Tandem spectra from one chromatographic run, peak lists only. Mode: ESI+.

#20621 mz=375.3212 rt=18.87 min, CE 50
strong:
55.768, 71.021, 107.769, 337.430, 342.116

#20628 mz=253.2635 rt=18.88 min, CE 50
strong:
79.220, 91.467, 91.485, 253.265
medium:
69.273, 77.807, 97.832, 233.309

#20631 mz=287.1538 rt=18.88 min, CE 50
strong:
97.005, 99.080, 123.035, 177.068, 180.081

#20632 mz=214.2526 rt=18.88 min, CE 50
strong:
51.548, 78.882, 136.873, 152.600, 214.252

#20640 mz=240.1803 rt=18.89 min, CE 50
strong:
53.971, 76.029, 103.494, 106.621, 111.461, 150.287, 181.335, 212.474

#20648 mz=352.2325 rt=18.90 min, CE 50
strong:
55.108, 58.466, 63.036, 71.530, 85.217, 86.833, 136.166, 345.575

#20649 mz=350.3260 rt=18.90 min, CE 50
strong:
60.423, 66.499, 76.560, 104.122, 139.366, 149.520, 215.373, 293.155

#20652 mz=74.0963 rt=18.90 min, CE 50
strong:
74.096
medium:
46.065

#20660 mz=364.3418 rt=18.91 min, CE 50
strong:
63.451, 101.046, 110.833, 129.876, 180.826, 231.478

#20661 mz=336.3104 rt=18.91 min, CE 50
strong:
133.349, 142.733

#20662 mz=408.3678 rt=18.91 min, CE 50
strong:
75.393, 76.042

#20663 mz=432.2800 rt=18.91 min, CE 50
strong:
61.986, 190.152, 203.881, 280.965, 410.405

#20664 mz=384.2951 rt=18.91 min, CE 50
strong:
59.049, 67.295, 78.990, 110.569, 224.493

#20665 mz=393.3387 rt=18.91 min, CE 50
strong:
150.198, 215.929, 322.254, 385.297

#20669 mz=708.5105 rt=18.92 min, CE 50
strong:
327.078, 383.140, 439.204, 495.266, 551.327, 607.394
medium:
99.857, 185.132, 196.253, 251.048

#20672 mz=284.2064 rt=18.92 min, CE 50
strong:
60.293, 67.282, 85.573, 142.581, 162.604, 180.982, 225.157

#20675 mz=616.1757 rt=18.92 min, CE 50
strong:
497.143, 498.148, 557.162, 616.178
medium:
66.029, 483.133

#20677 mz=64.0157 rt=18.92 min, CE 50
strong:
44.281, 49.774, 58.049, 61.711

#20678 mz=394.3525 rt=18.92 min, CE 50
strong:
69.921, 195.832, 228.918, 302.848, 394.348

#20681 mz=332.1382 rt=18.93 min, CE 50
strong:
58.065, 91.054, 240.269

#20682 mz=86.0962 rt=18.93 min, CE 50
strong:
73.646, 86.097

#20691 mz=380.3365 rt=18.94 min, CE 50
strong:
53.758, 55.104, 58.877, 65.373, 69.372, 175.247

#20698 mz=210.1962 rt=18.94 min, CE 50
strong:
59.643, 74.075, 83.326, 124.099, 151.666, 181.332, 192.426

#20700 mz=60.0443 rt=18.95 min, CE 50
strong:
43.018, 60.044
weak:
42.034

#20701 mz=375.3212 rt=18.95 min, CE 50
strong:
55.838, 57.673, 66.796, 69.095, 71.944, 89.783, 103.508

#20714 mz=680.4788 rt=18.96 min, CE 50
strong:
113.323, 120.679, 157.595, 664.895

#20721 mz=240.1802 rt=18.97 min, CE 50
strong:
50.037, 53.177, 55.995, 57.829, 65.384, 72.213, 94.452, 145.487, 224.804

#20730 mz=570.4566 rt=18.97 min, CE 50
strong:
145.164, 156.931, 158.985, 344.801, 534.612

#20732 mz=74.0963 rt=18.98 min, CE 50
strong:
74.096
medium:
46.065

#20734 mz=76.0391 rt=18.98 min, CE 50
strong:
51.318, 76.039

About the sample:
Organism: Homo sapiens (uninfected)
MS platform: Thermo Orbitrap Exploris 240
Health: uninfected
Treatment: vehicle (DMSO)
Material: red blood cells
Time: 8 h
Sample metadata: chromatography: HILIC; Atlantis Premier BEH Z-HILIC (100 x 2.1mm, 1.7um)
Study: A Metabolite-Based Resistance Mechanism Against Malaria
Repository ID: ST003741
